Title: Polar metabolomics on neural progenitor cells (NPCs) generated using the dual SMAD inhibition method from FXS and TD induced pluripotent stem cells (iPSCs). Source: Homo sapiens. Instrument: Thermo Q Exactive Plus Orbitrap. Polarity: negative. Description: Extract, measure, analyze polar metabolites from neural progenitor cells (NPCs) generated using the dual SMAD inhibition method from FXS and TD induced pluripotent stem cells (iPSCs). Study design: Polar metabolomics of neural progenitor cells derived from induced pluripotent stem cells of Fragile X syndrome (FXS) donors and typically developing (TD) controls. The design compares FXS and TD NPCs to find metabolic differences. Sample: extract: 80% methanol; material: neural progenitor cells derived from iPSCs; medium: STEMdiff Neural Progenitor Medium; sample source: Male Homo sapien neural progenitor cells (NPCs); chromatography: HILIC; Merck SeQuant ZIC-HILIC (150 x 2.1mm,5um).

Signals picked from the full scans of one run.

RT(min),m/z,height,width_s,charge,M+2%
14.85,90.026,1.2e5,56,-,-
14.89,117.019,4.4e5,6,-,-
14.89,256.084,1.5e5,6,-,-
14.92,220.084,1.9e5,7,-,-
14.92,215.093,1.9e5,7,-,-
14.94,188.046,1.3e5,12,-,-
15.01,117.020,4.0e5,7,-,-
15.04,216.052,1.2e5,12,-,-
15.13,231.100,1.6e5,23,-,-
15.23,240.089,3.0e5,9,-,-
15.23,237.089,2.5e5,12,-,-
15.23,239.105,2.2e5,17,-,-
15.23,109.003,2.0e5,36,-,-
15.23,223.074,2.0e5,23,-,-
15.23,84.027,2.0e5,30,-,-
15.23,151.070,1.9e5,16,-,-
15.23,132.039,1.8e5,16,-,-
15.23,186.041,1.7e5,10,-,-
15.23,108.032,1.7e5,14,-,-
15.23,168.077,1.7e5,36,-,-
15.23,119.043,1.6e5,17,-,-
15.23,131.043,1.4e5,17,-,-
15.23,165.066,1.3e5,20,-,-
15.23,152.082,1.2e5,10,-,-
15.25,298.914,1.4e5,165,-,-
15.25,85.039,1.3e5,22,-,-
15.33,117.020,5.6e5,7,-,-
15.35,210.931,1.3e5,6,-,-
15.37,188.046,1.5e5,20,-,-
15.37,194.939,1.4e5,33,-,-
15.37,83.032,1.3e5,38,-,-
15.40,134.054,1.4e5,12,-,-
15.42,94.003,8.5e5,17,-,-
15.42,126.055,1.2e5,167,-,-
15.45,174.954,1.4e5,40,-,-
15.54,213.186,1.3e5,33,-,-
15.59,117.020,5.3e5,4,-,-
15.59,170.056,1.3e5,12,-,-
15.62,155.045,3.1e5,49,-,-
15.62,172.070,1.7e5,35,-,-
15.62,166.025,1.4e5,6,-,-
15.62,134.054,1.4e5,9,-,-
15.62,121.059,1.3e5,37,-,-
15.64,74.023,1.1e6,176,-,-
15.64,142.061,1.2e5,6,-,-
15.66,406.903,2.8e5,125,-,-
15.66,85.003,1.9e5,10,-,-
15.71,220.101,1.4e5,26,-,-
15.76,250.948,2.7e5,147,-,-
15.76,241.084,3.4e5,52,-,-
15.76,255.100,3.1e5,19,-,-
15.76,253.085,2.1e5,28,-,-
15.76,231.089,1.8e5,16,-,-
15.78,216.089,8.3e5,37,-,-
15.78,158.035,4.7e5,27,-,-
15.78,168.040,4.2e5,26,-,-
15.78,217.073,4.2e5,43,-,-
15.78,182.056,3.5e5,16,-,-
15.78,156.056,3.4e5,40,-,-
15.78,176.082,3.3e5,26,-,-
15.78,213.078,2.9e5,37,-,-
15.78,246.100,2.8e5,17,-,-
15.78,180.041,2.8e5,26,-,-
15.78,119.035,2.8e5,14,-,-
15.78,209.067,2.6e5,14,-,-
15.78,206.068,2.5e5,13,-,-
15.78,155.035,2.5e5,26,-,-
15.78,194.056,2.5e5,26,-,-
15.78,215.068,2.3e5,27,-,-
15.78,125.071,2.1e5,20,-,-
15.78,139.061,1.9e5,14,-,-
15.78,215.057,1.9e5,27,-,-
15.78,137.071,1.9e5,20,-,-
15.78,192.088,1.9e5,12,-,-
15.78,257.116,1.8e5,17,-,-
15.78,234.100,1.7e5,27,-,-
15.78,258.100,1.7e5,10,-,-
15.78,227.105,1.6e5,27,-,-
15.78,269.116,1.6e5,29,-,-
15.78,123.066,1.6e5,37,-,-
15.78,153.041,1.5e5,10,-,-
15.78,274.095,1.4e5,10,-,-
15.78,152.082,1.4e5,27,-,-
15.78,113.023,1.4e5,12,-,-
15.78,251.105,1.3e5,38,-,-
15.78,223.083,1.3e5,26,-,-
15.78,226.110,1.3e5,17,-,-
15.78,256.095,1.3e5,13,-,-
15.78,203.068,1.3e5,6,-,-
15.78,240.100,1.2e5,16,-,-
15.81,94.003,1.3e6,9,-,-
15.81,146.035,1.2e6,25,-,-
15.81,97.039,1.2e6,27,-,-
15.81,160.051,1.2e6,29,-,-
15.81,173.046,1.2e6,27,-,-
15.81,202.073,1.2e6,27,-,-
15.81,177.077,1.1e6,27,-,-
15.81,119.024,1.1e6,30,-,-
15.81,152.045,1.1e6,25,-,-
15.81,166.061,1.0e6,25,-,-
15.81,138.066,1.0e6,37,-,-
15.81,172.062,1.0e6,27,-,-
15.81,150.030,1.0e6,26,-,-
15.81,138.030,9.9e5,25,-,-
15.81,214.073,9.6e5,25,-,-
15.81,123.019,9.5e5,29,-,-
15.81,140.045,9.4e5,26,-,-
15.81,191.057,8.7e5,25,-,-
15.81,116.024,8.6e5,26,-,-
15.81,190.073,8.5e5,26,-,-
15.81,144.056,8.3e5,37,-,-
15.81,178.061,8.3e5,25,-,-
15.81,120.019,8.1e5,26,-,-
15.81,139.050,8.0e5,29,-,-
15.81,146.071,8.0e5,40,-,-
15.81,179.057,8.0e5,26,-,-
15.81,117.020,7.9e5,7,-,-
15.81,96.008,7.9e5,37,-,-
15.81,173.082,7.7e5,27,-,-
15.81,188.057,7.6e5,26,-,-
15.81,201.078,7.4e5,27,-,-
15.81,193.072,7.0e5,22,-,-
15.81,108.055,6.7e5,32,-,-
15.81,184.062,6.7e5,26,-,-
15.81,137.046,6.5e5,19,-,-
15.81,127.050,6.5e5,25,-,-
15.81,151.050,6.3e5,25,-,-
15.81,135.030,6.3e5,26,-,-
15.81,160.062,6.2e5,19,-,-
15.81,228.089,6.2e5,18,-,-
15.81,134.071,6.2e5,37,-,-
15.81,135.055,6.2e5,29,-,-
15.81,176.046,6.1e5,25,-,-
15.81,158.046,6.0e5,26,-,-
15.81,147.030,5.9e5,26,-,-
15.81,174.078,5.7e5,13,-,-
15.81,94.028,5.6e5,78,-,-
15.81,151.061,5.6e5,20,-,-
15.81,135.019,5.5e5,26,-,-
15.81,162.078,5.3e5,25,-,-
15.81,174.066,5.2e5,29,-,-
15.81,177.041,5.1e5,26,-,-
15.81,203.057,5.1e5,25,-,-
15.81,165.077,5.1e5,27,-,-
15.81,232.084,5.0e5,17,1,-
15.81,200.057,5.0e5,26,-,-
15.81,98.035,5.0e5,26,-,-
15.81,161.082,4.9e5,26,-,-
15.81,97.003,4.8e5,13,-,-
15.81,149.035,4.8e5,26,-,-
15.81,135.066,4.8e5,22,-,-
15.81,159.030,4.7e5,26,-,-
15.81,104.024,4.7e5,10,-,-
15.81,132.019,4.6e5,27,-,-
15.81,154.061,4.6e5,37,-,-
15.81,164.082,4.4e5,27,-,-
15.81,84.019,4.4e5,20,-,-
15.81,210.078,4.4e5,29,-,-
15.81,109.003,4.3e5,7,-,-
15.81,176.057,4.2e5,26,-,-
15.81,203.093,4.2e5,26,-,-
15.81,225.089,4.2e5,39,-,-
15.81,200.093,4.2e5,26,-,-
15.81,204.088,4.2e5,27,-,-
15.81,185.082,4.1e5,27,-,-
15.81,230.068,4.1e5,16,-,-
15.81,162.030,4.1e5,27,-,-
15.81,115.014,4.1e5,25,-,-
15.81,123.030,4.1e5,25,-,-
15.81,229.084,4.1e5,18,-,-
15.81,189.041,4.0e5,20,-,-
15.81,126.030,3.9e5,26,-,-
15.81,183.067,3.9e5,37,-,-
15.81,153.030,3.7e5,17,-,-
15.81,165.041,3.7e5,26,-,-
15.81,180.077,3.7e5,22,-,-
15.81,118.003,3.6e5,22,-,-
15.81,218.068,3.6e5,27,-,-
15.81,243.100,3.6e5,18,-,-
15.81,220.084,3.6e5,7,-,-
15.81,219.088,3.6e5,13,-,-
15.81,199.062,3.6e5,29,-,-
15.81,244.084,3.6e5,17,-,-
15.81,185.046,3.5e5,17,-,-
15.81,226.073,3.5e5,19,-,-
15.81,76.003,3.5e5,25,-,-
15.81,230.105,3.5e5,18,-,-
15.81,190.061,3.4e5,29,-,-
15.81,142.040,3.4e5,26,-,-
15.81,158.071,3.3e5,26,-,-
15.81,192.077,3.3e5,12,-,-
15.81,199.073,3.3e5,37,-,-
15.81,172.051,3.3e5,27,-,-
15.81,207.088,3.2e5,25,-,-
15.81,167.056,3.1e5,16,-,-
15.81,132.031,3.0e5,6,-,-
15.81,169.051,3.0e5,26,-,-
15.81,211.073,3.0e5,29,-,-
15.81,143.035,2.9e5,43,-,-
15.81,242.105,2.9e5,17,-,-
15.81,79.029,2.8e5,25,-,-
15.81,146.046,2.8e5,20,-,-
15.81,212.057,2.7e5,19,-,-
15.81,221.068,2.7e5,10,-,-
15.81,164.057,2.7e5,9,-,-
15.81,174.041,2.7e5,22,-,-
15.81,170.046,2.7e5,26,-,-
15.81,85.003,2.6e5,9,-,-
15.81,218.104,2.6e5,17,-,-
15.81,126.018,2.6e5,25,-,-
15.81,259.095,2.6e5,17,-,-
15.81,178.072,2.5e5,14,-,-
15.81,112.003,2.5e5,26,-,-
15.81,102.018,2.4e5,25,-,-
15.81,127.014,2.4e5,26,-,-
15.81,153.066,2.4e5,26,-,-
15.81,76.987,2.4e5,37,-,-
15.81,139.014,2.4e5,26,-,-
15.81,115.029,2.4e5,26,-,-
15.81,149.082,2.3e5,13,-,-
15.81,233.068,2.3e5,10,-,-
15.81,181.072,2.2e5,20,-,-
15.81,215.093,2.2e5,26,-,-
15.81,156.040,2.2e5,23,-,-
15.81,143.045,2.2e5,12,-,-
15.81,187.073,2.2e5,16,-,-
15.81,195.052,2.2e5,22,-,-
15.81,168.077,2.1e5,12,-,-
15.81,167.045,2.1e5,29,-,-
15.81,271.095,2.1e5,29,-,-
15.81,267.100,2.1e5,23,-,-
15.81,144.019,2.0e5,29,-,-
15.81,257.080,2.0e5,16,-,-
15.81,166.025,2.0e5,10,-,-
15.81,216.052,2.0e5,16,-,-
15.81,248.079,2.0e5,13,-,-
15.81,99.055,2.0e5,26,-,-
15.81,242.068,2.0e5,14,-,-
15.81,170.056,2.0e5,9,-,-
15.81,201.089,2.0e5,27,-,-
15.81,192.041,2.0e5,16,-,-
15.81,227.069,2.0e5,18,-,-
15.81,207.052,1.9e5,26,-,-
15.81,219.052,1.9e5,22,-,-
15.81,204.052,1.9e5,27,-,-
15.81,182.046,1.9e5,27,-,-
15.81,154.025,1.9e5,25,-,-
15.81,174.030,1.8e5,13,-,-
15.81,151.070,1.8e5,14,-,-
15.81,236.079,1.8e5,6,-,-
15.81,186.041,1.8e5,27,-,-
15.81,85.039,1.8e5,26,-,-
15.81,217.084,1.7e5,46,-,-
15.81,165.030,1.7e5,17,-,-
15.81,96.019,1.7e5,23,-,-
15.81,186.067,1.7e5,26,-,-
15.81,197.057,1.7e5,20,-,-
15.81,196.072,1.7e5,19,-,-
15.81,245.079,1.6e5,19,-,-
15.81,188.046,1.6e5,26,-,-
15.81,282.112,1.6e5,22,-,-
15.81,192.052,1.6e5,9,-,-
15.81,142.061,1.6e5,12,-,-
15.81,202.062,1.5e5,6,-,-
15.81,239.069,1.5e5,29,-,-
15.81,235.084,1.5e5,29,-,-
15.81,201.041,1.5e5,20,-,-
15.81,281.116,1.5e5,16,-,-
15.81,279.100,1.4e5,6,-,-
15.81,206.057,1.4e5,13,-,-
15.81,204.077,1.4e5,23,-,-
15.81,285.111,1.4e5,17,-,-
15.81,283.096,1.4e5,23,-,-
15.81,84.044,1.4e5,19,-,-
15.81,197.082,1.3e5,39,-,-
15.81,280.096,1.3e5,14,-,-
15.81,247.084,1.3e5,9,-,-
15.81,138.019,1.3e5,7,-,-
15.81,181.051,1.3e5,10,-,-
15.81,169.061,1.2e5,17,-,-
15.83,89.013,4.0e5,29,-,-
15.83,188.093,2.3e5,52,-,-
15.83,165.066,1.8e5,16,-,-
15.83,224.094,1.6e5,29,-,-
15.83,273.111,1.5e5,20,-,-
15.83,87.019,1.4e5,101,-,-
15.83,254.105,1.3e5,18,-,-
15.83,268.096,1.3e5,27,-,-
15.83,264.101,1.3e5,17,-,-
15.83,208.072,1.2e5,9,-,-
15.86,328.926,3.2e5,133,-,-
15.93,194.939,1.2e5,33,-,-
15.95,269.080,1.3e5,19,-,-
16.07,154.959,1.3e5,37,-,-
16.10,117.020,4.6e5,4,-,-
16.10,143.045,1.3e5,16,-,-
16.12,96.019,1.4e5,10,-,-
16.12,119.043,1.4e5,9,-,-
16.12,182.046,1.3e5,10,-,-
16.12,137.071,1.2e5,14,-,-
16.34,158.126,1.2e5,19,-,-
16.36,121.003,2.1e5,7,-,-
16.36,192.052,1.3e5,7,-,-
16.36,96.019,1.3e5,7,-,-
16.36,181.051,1.2e5,7,-,-
16.38,188.065,1.4e5,6,-,-
16.38,136.039,1.2e5,9,-,-
